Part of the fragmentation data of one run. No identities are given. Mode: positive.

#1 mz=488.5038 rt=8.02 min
89.0613   22%
107.0710   85%
165.0866   14%
275.2585   14%
277.2227   16%
289.2768   22%
359.1971   19%
359.2143   19%
428.3061   12%
453.3620   20%
458.3167   26%
471.3372   32%
471.4664   43%
488.4973   100%

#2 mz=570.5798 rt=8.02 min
83.0888   2%
88.1167   6%
89.0579   2%
100.1134   41%
175.0962   2%
339.1982   9%
385.2092   13%
459.0158   15%
553.4308   8%
570.5781   100%

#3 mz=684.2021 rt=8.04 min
147.0659   2%
207.0322   2%
221.0847   4%
267.0001   2%
281.0496   5%
295.1021   2%
324.9960   2%
341.0169   21%
355.0687   9%
400.9844   5%
415.0336   2%
429.0933   27%
489.0517   1%
684.2000   100%

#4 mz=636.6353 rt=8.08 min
59.0628   7%
264.2680   34%
282.2792   6%
337.2722   6%
339.2905   5%
537.5214   5%
537.5490   6%
600.6059   12%
601.5038   7%
601.5228   9%
618.6168   100%
636.6385   55%

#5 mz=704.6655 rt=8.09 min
59.0632   10%
184.0708   5%
185.0783   2%
262.2527   1%
264.2730   1%
628.5972   2%
628.6152   1%
702.4359   1%
704.6674   100%

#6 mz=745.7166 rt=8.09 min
262.2524   14%
264.2703   8%
610.5919   9%
628.6027   100%
646.6111   33%
745.7115   27%

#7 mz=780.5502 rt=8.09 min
184.0732   4%
250.2551   2%
264.2683   12%
282.2815   1%
361.2689   2%
575.4920   3%
588.6112   1%
597.4807   7%
600.6021   5%
602.6285   3%
618.6106   4%
720.4899   2%
721.4752   12%
780.5504   100%

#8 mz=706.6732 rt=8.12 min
59.0622   100%
74.0919   7%
184.0697   60%
337.2765   75%
339.2915   7%
369.3371   31%
369.3499   39%
565.5288   39%
591.5646   45%
629.5415   61%
629.6129   61%
646.5633   41%
647.5380   31%
671.5709   42%

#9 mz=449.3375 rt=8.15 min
59.0644   50%
419.3319   27%
428.8172   6%
449.3376   100%

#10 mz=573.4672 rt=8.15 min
59.0635   16%
59.0673   3%
573.4681   100%

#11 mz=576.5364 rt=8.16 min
100.1105   1%
233.1858   4%
277.2108   10%
559.3874   15%
576.5358   100%

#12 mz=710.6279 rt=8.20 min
83.0889   1%
100.1128   16%
593.6020   3%
710.6279   100%

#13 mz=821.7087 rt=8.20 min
184.0720   1%
614.6359   1%
632.6359   1%
638.6392   7%
762.5693   1%
762.6301   19%
763.5831   2%
819.0688   1%
821.7053   100%

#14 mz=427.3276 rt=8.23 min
86.0934   4%
100.1108   4%
100.1195   3%
101.1115   8%
118.9202   4%
162.9475   26%
184.0741   2%
185.1096   2%
222.0169   3%
264.2690   11%
383.1644   4%
406.3365   5%
418.3242   37%
427.3286   100%

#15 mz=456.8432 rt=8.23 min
162.9444   4%
222.0186   19%
264.2741   5%
397.3053   12%
418.3271   32%
427.3254   100%
427.8207   10%

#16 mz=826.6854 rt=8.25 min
184.0730   49%
654.6144   13%
768.6004   7%
778.5869   9%
778.6155   19%
815.6972   100%

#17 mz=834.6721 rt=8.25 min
184.0737   14%
203.1794   4%
361.2748   100%
387.2855   4%
389.3728   5%
474.3722   85%
484.2756   7%
548.4075   5%
614.6342   5%
632.6400   13%
693.6169   76%
768.5362   5%
805.1372   20%
816.6262   9%

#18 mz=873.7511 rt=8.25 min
184.0739   16%
815.7000   100%
873.7522   14%

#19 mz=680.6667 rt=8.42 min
59.0633   14%
381.3009   29%
383.3158   11%
463.3773   6%
491.4100   3%
495.2669   3%
519.4448   3%
547.4760   4%
551.3286   4%
603.5323   10%
607.4008   5%
662.6385   3%
663.4512   17%
680.6661   100%

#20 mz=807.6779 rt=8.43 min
59.0655   4%
184.0724   26%
185.0752   4%
308.2917   5%
430.3503   6%
431.3384   5%
510.4264   5%
624.4968   7%
630.6179   6%
746.5845   5%
747.6061   57%
748.5347   8%
790.6757   6%
807.6777   100%

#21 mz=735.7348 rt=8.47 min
88.1134   23%
184.0727   3%
252.2736   1%
264.2672   7%
282.2818   2%
612.6169   3%
618.6189   8%
630.6183   36%
636.5886   2%
636.6350   11%
648.6323   17%
735.7310   100%

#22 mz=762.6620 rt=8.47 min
100.1129   24%
184.0726   38%
185.0778   2%
607.3964   2%
663.4470   3%
762.6594   100%

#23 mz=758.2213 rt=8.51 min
147.0658   2%
207.0317   2%
221.0837   4%
267.0030   1%
281.0492   19%
295.1020   1%
326.9634   2%
341.0160   7%
355.0709   4%
415.0372   5%
429.0890   8%
503.1081   12%
741.1941   1%
758.2210   100%

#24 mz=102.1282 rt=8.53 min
58.0684   17%
60.0482   39%
60.0843   17%
72.0831   4%
74.0992   14%
102.1297   100%

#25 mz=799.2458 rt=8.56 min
59.0609   24%
184.0625   3%
184.0772   15%
525.4250   18%
633.6386   5%
737.0449   5%
799.2418   100%

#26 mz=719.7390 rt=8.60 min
88.1141   31%
184.0742   9%
283.2779   4%
339.2920   6%
600.6118   6%
614.6230   19%
618.5984   12%
618.6246   17%
632.6302   38%
656.6350   6%
701.5450   5%
701.6553   3%
702.5397   6%
719.7305   100%

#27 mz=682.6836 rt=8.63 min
250.2470   4%
264.2690   14%
265.2719   14%
282.2784   4%
369.3432   4%
600.6043   6%
601.6074   10%
609.3930   9%
618.6203   11%
619.6215   100%
636.6276   4%
637.6357   44%
665.4609   17%
682.6826   45%

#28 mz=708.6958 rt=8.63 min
59.0642   8%
387.3518   4%
435.3403   4%
551.3273   4%
593.5034   6%
642.6341   4%
645.6183   10%
645.6407   4%
650.6467   9%
663.4647   9%
684.6495   4%
691.5044   5%
691.5322   4%
708.7004   100%

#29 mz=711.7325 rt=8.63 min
74.0983   13%
88.1136   18%
264.2662   13%
302.3114   12%
327.2379   5%
340.2970   7%
606.6141   17%
620.6281   45%
624.6207   22%
624.6427   24%
638.6295   18%
638.6496   7%
648.6411   2%
711.7223   100%

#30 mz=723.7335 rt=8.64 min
88.1135   29%
264.2695   10%
369.3519   3%
370.3565   4%
600.6109   4%
606.6166   3%
618.6189   58%
624.6302   13%
636.6289   22%
723.7352   100%

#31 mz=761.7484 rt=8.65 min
184.0742   23%
185.0769   4%
264.2706   12%
278.2873   3%
626.6235   10%
644.6330   100%
662.6453   27%
761.7488   26%

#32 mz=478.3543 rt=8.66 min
88.0761   17%
88.1142   100%
281.0412   6%
395.1722   4%

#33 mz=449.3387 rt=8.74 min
59.0627   58%
449.3433   100%

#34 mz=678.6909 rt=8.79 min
59.0625   6%
266.2748   2%
280.2898   2%
292.3111   2%
293.2996   4%
580.5344   36%
642.6525   4%
643.5419   7%
643.5726   3%
643.5881   2%
660.6597   45%
661.4559   3%
661.4979   8%
678.6815   100%

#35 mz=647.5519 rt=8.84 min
147.1159   2%
332.3272   9%
360.3571   5%
612.6017   31%
612.6331   2%
647.5526   100%

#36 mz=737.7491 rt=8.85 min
88.1140   37%
264.2700   17%
282.2799   3%
614.6206   6%
632.6346   76%
650.6440   28%
737.7495   100%

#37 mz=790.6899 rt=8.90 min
83.0877   1%
100.1129   14%
184.0724   5%
185.0832   1%
385.2758   1%
605.5507   7%
649.5366   1%
672.6219   2%
703.5579   1%
730.4323   1%
772.5523   1%
790.6896   100%

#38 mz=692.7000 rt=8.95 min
59.0631   11%
307.2661   1%
339.2913   3%
393.3378   4%
577.5003   1%
577.5273   2%
593.5991   2%
601.5111   1%
634.6467   2%
647.4587   3%
657.5756   8%
674.6544   7%
675.5828   1%
692.7023   100%

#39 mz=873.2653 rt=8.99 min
59.0633   10%
124.9967   1%
184.0709   10%
577.4680   3%
786.5862   23%
790.2905   4%
813.0745   1%
837.6993   1%
873.2702   100%

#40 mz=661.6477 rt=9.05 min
293.2111   8%
346.3360   4%
360.3512   12%
562.4014   5%
626.6102   100%
661.6401   19%

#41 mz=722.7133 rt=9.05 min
59.0636   9%
423.3486   3%
425.3616   8%
449.3657   2%
451.3826   1%
463.3797   3%
465.3905   1%
561.4865   2%
575.5031   2%
605.6440   1%
607.5693   2%
623.6520   6%
646.6447   3%
722.7117   100%

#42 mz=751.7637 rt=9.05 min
88.1137   24%
264.2706   9%
616.6368   2%
628.6423   6%
634.6405   5%
634.6681   2%
646.6508   56%
652.6595   27%
664.6592   18%
691.5126   2%
751.7623   100%

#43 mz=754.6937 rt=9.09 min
88.0781   6%
88.1132   24%
467.4040   1%
495.4343   1%
523.4639   4%
551.4980   3%
551.5124   2%
613.5496   1%
639.5556   2%
653.6458   1%
667.7106   1%
696.6493   2%
719.6085   5%
754.6876   100%

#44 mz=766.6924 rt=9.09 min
74.0990   1%
83.0880   1%
100.1129   13%
102.1296   1%
184.0739   2%
581.5443   2%
625.5043   1%
648.6545   1%
649.6445   1%
649.6699   2%
667.6755   2%
679.5617   5%
679.6773   1%
766.6910   100%

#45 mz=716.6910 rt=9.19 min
59.0630   24%
714.3985   1%
716.6896   100%

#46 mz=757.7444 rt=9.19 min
83.0869   3%
100.1136   53%
337.2419   3%
338.2441   2%
697.5903   7%
757.7439   100%

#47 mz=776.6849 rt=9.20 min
100.1092   20%
184.0734   22%
360.3505   42%
369.3556   21%
385.2761   43%
523.4828   20%
577.5225   32%
591.3525   22%
601.5150   22%
640.6024   47%
640.6251   100%
680.6198   41%
716.5857   27%
776.6936   82%

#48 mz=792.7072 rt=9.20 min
74.1006   1%
100.1128   13%
184.0730   4%
337.2396   2%
369.3492   4%
510.3680   1%
607.5759   2%
696.5645   1%
696.5931   4%
732.5649   5%
756.6233   3%
757.6592   1%
775.5946   1%
792.7072   100%

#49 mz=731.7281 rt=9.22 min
74.0976   20%
184.0732   8%
264.2742   1%
640.6170   1%
713.6107   2%
731.7276   100%

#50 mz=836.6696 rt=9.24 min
184.0731   4%
491.4083   3%
515.4097   3%
537.4505   9%
549.4888   7%
551.5066   3%
563.4667   14%
591.5060   5%
597.4888   6%
653.5961   3%
776.5829   3%
776.6389   5%
819.7176   3%
836.6650   100%

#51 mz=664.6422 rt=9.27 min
264.2664   2%
295.2225   3%
296.2263   1%
367.3359   1%
369.3517   13%
496.2707   2%
551.3292   1%
552.3318   3%
565.5656   1%
608.3915   3%
629.5373   9%
646.6508   8%
647.5583   3%
664.6463   100%

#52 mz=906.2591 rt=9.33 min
147.0658   1%
207.0316   2%
221.0833   3%
266.9974   1%
281.0531   4%
295.1023   1%
341.0201   6%
355.0681   12%
400.9816   1%
415.0286   1%
415.0471   1%
429.0885   20%
503.1115   2%
906.2617   100%

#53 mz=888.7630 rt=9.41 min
277.2152   4%
543.4403   4%
569.4505   3%
575.5019   13%
577.5181   11%
589.4803   20%
591.4984   13%
599.4962   3%
601.5185   5%
603.5349   4%
615.4977   26%
853.7263   4%
871.7308   41%
888.7549   100%

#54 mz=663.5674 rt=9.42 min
135.1181   4%
233.2313   4%
243.2084   6%
277.2159   13%
295.2261   25%
369.3530   73%
439.2093   6%
495.2682   15%
551.3170   17%
562.3897   8%
576.4249   9%
607.3926   33%
646.6264   6%
663.5629   100%

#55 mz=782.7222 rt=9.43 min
59.0648   4%
88.0773   28%
88.1137   100%
184.0735   92%
523.4693   12%
551.5005   25%
599.4966   14%
723.4852   11%
747.6296   19%
780.0677   5%
780.1050   4%
780.1488   3%

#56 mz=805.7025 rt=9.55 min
59.0631   11%
465.3951   1%
467.4065   1%
491.4061   2%
575.4984   1%
603.5536   1%
622.4724   1%
667.4738   1%
688.7073   1%
706.7232   1%
743.4604   1%
788.5759   1%
803.1148   2%
805.7007   100%

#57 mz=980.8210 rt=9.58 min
291.2326   7%
655.4927   11%
963.7283   100%

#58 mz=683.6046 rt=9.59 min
175.1467   4%
189.1558   5%
233.2282   6%
234.2319   4%
279.2276   6%
297.2406   11%
298.2525   4%
369.3526   73%
370.3564   100%
579.5244   10%
623.3143   8%
666.4422   9%
666.5962   16%
683.5949   10%

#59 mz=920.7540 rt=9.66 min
467.3747   3%
491.3709   4%
575.5042   6%
601.5202   10%
603.5341   17%
604.5310   2%
605.5499   7%
621.5302   3%
735.6391   2%
764.6306   2%
860.6059   4%
885.7908   11%
903.7898   2%
920.7617   100%

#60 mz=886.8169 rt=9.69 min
575.5017   100%
577.5166   7%
613.4791   5%
869.7210   25%

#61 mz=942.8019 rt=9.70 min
201.1635   5%
203.1790   5%
269.2269   6%
285.2214   5%
287.2371   5%
335.2590   5%
337.2737   25%
597.4864   90%
621.4877   100%
623.5016   89%
645.4873   36%
647.5024   34%
925.7247   53%
939.7355   5%

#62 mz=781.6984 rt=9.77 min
59.0634   5%
184.0755   3%
223.0471   3%
475.3533   2%
521.4454   2%
527.4665   2%
553.4800   3%
580.5336   2%
598.4829   5%
722.4769   6%
722.5337   2%
746.6252   13%
771.6367   5%
781.6920   100%

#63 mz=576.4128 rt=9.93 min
102.1299   8%
576.4161   100%

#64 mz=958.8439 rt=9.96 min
88.1135   4%
630.6165   5%
873.6949   5%
875.6926   3%
876.7100   100%
900.6788   3%
900.7162   9%

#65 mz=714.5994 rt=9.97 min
147.1136   4%
215.1805   4%
219.2086   3%
243.2139   4%
259.2380   4%
367.3274   6%
367.3401   6%
369.3514   100%
385.3476   11%
714.6037   41%

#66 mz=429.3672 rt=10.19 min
71.0869   7%
88.1135   13%
88.1214   8%
102.1295   25%
163.1140   18%
165.0951   100%
175.1155   15%
176.0797   15%
177.0896   9%
187.1084   4%
191.1096   8%
205.1261   32%
247.1641   17%

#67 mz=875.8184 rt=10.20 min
574.4901   24%
575.4971   59%
576.5035   82%
577.5109   100%
578.5161   92%
579.5250   51%
580.5291   37%
600.5074   45%
601.5119   89%
602.5147   88%
603.5265   13%
604.5298   11%
840.7429   13%
858.7545   80%

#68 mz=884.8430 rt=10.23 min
537.4887   16%
563.5034   38%
565.5186   23%
577.5190   7%
585.4860   21%
587.5027   100%
589.5219   18%
597.4939   8%
599.5009   58%
611.4973   14%
625.5163   6%
802.6935   12%
866.8367   13%
867.7413   45%

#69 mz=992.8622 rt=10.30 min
88.1143   3%
100.1127   5%
549.4694   3%
623.4862   3%
931.7052   5%
932.7117   14%
932.7800   4%
933.7092   6%
974.7003   5%
975.6921   15%
975.7630   5%
975.7996   39%
975.9128   8%
992.8568   100%

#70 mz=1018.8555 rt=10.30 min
88.1150   10%
549.4775   5%
550.4907   3%
551.5031   3%
575.5066   4%
576.4998   5%
604.5508   4%
649.5200   3%
854.7048   3%
854.7312   6%
1000.6920   4%
1001.7043   41%
1001.8298   4%
1018.8691   100%

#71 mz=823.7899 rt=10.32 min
521.4573   6%
522.4587   11%
523.4724   44%
524.4762   74%
549.4883   47%
550.4916   100%
551.5025   14%
552.5071   27%
577.5194   26%
578.5236   65%
580.5391   3%
606.5519   9%
806.7336   4%

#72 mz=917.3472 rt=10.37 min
611.8797   16%
612.8832   100%
613.8901   71%
614.8939   9%
917.3420   89%

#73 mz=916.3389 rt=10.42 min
610.8724   6%
611.8791   57%
612.8857   52%
613.8927   20%
614.8961   3%
916.3400   100%

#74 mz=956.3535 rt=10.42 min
59.0643   9%
74.0995   15%
100.1134   54%
101.1194   3%
611.8929   26%
612.8771   6%
613.8724   6%
673.5179   13%
674.5127   4%
953.8148   43%
956.3613   100%

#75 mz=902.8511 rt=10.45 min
578.5229   13%
579.5260   12%
599.5028   10%
600.5074   33%
601.5138   58%
602.5231   74%
603.5281   100%
604.5382   65%
605.5427   75%
606.5535   19%
607.5585   24%
628.5369   11%
629.5432   20%
885.7821   53%

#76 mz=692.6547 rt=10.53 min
369.3518   44%
370.3554   100%
371.3592   68%
675.6005   3%

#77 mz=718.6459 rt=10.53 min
162.1382   2%
184.0744   5%
243.2092   2%
245.2214   2%
274.2636   2%
369.3526   16%
370.3566   40%
371.3574   18%
371.3777   4%
611.2491   2%
718.6434   100%

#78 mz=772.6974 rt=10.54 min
83.0892   2%
100.1130   29%
184.0719   2%
343.1946   9%
344.2032   4%
369.3516   1%
370.3495   1%
772.6936   100%

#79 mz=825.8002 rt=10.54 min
523.4719   12%
524.4773   18%
551.4991   49%
552.5060   100%
579.5309   7%
580.5418   16%

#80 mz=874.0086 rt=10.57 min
551.4955   49%
574.4840   41%
574.5897   16%
575.4976   53%
576.5047   100%
577.5173   49%
578.5370   18%
599.5118   18%
600.4965   40%
600.5153   48%
600.6044   19%
603.5411   13%
856.7712   12%
856.8302   52%

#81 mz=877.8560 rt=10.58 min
265.2525   4%
575.5017   31%
576.5048   46%
577.5154   71%
578.5186   100%
579.5322   30%
580.5352   46%
603.5318   60%
604.5354   89%
606.5497   5%
860.7768   12%
875.0021   3%

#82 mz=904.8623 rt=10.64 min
575.5020   25%
601.5156   13%
602.5207   43%
603.5275   70%
604.5368   80%
605.5403   100%
606.5518   37%
607.5573   56%
630.5525   4%
631.5621   22%
887.7949   18%

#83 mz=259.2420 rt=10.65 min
79.0569   7%
91.0532   12%
98.9768   23%
147.1157   6%
147.1259   6%
158.0138   83%
242.1390   8%
259.2401   100%

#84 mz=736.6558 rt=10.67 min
88.0772   29%
88.1136   10%
116.1428   4%
179.0021   3%
368.1666   1%
431.2787   2%
611.2522   3%
683.5541   1%
701.5498   2%
701.5726   5%
718.5942   1%
736.6572   100%

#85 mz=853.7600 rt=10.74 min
551.5031   39%
552.5068   66%
579.5341   56%
580.5379   100%
608.5688   5%

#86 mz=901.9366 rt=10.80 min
599.5082   5%
600.5045   10%
601.5183   49%
602.5223   100%
602.6195   18%
603.5342   28%
604.5354   56%
604.6315   4%
627.5275   4%
628.5515   3%
866.7580   3%
884.7736   26%
884.8713   9%

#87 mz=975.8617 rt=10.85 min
88.0782   25%
88.1130   91%
100.1139   100%
664.6199   17%
874.7746   58%

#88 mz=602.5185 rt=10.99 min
88.0781   6%
88.1130   40%
252.2709   1%
602.5183   100%

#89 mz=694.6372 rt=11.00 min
369.3509   19%
579.5320   100%

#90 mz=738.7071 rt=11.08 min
100.1133   29%
369.2203   2%
369.3513   8%
370.3457   5%
433.2840   12%
464.4570   3%
580.5295   5%
580.5469   8%
685.5516   2%
703.5541   3%
703.5945   11%
721.4879   5%
721.6086   3%
738.7016   100%

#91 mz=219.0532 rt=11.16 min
54.9895   11%
98.9764   100%
158.9934   7%
159.0090   8%
159.0315   38%
200.9292   5%
203.1390   4%

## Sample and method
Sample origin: Homo sapiens
Study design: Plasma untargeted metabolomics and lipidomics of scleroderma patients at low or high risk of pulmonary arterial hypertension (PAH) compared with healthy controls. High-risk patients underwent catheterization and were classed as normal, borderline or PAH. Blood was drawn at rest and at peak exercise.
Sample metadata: treatment: rest; material: plasma; method: reversed-phase LC-MS, positive mode, QTOF; clinical group: healthy control
Dataset: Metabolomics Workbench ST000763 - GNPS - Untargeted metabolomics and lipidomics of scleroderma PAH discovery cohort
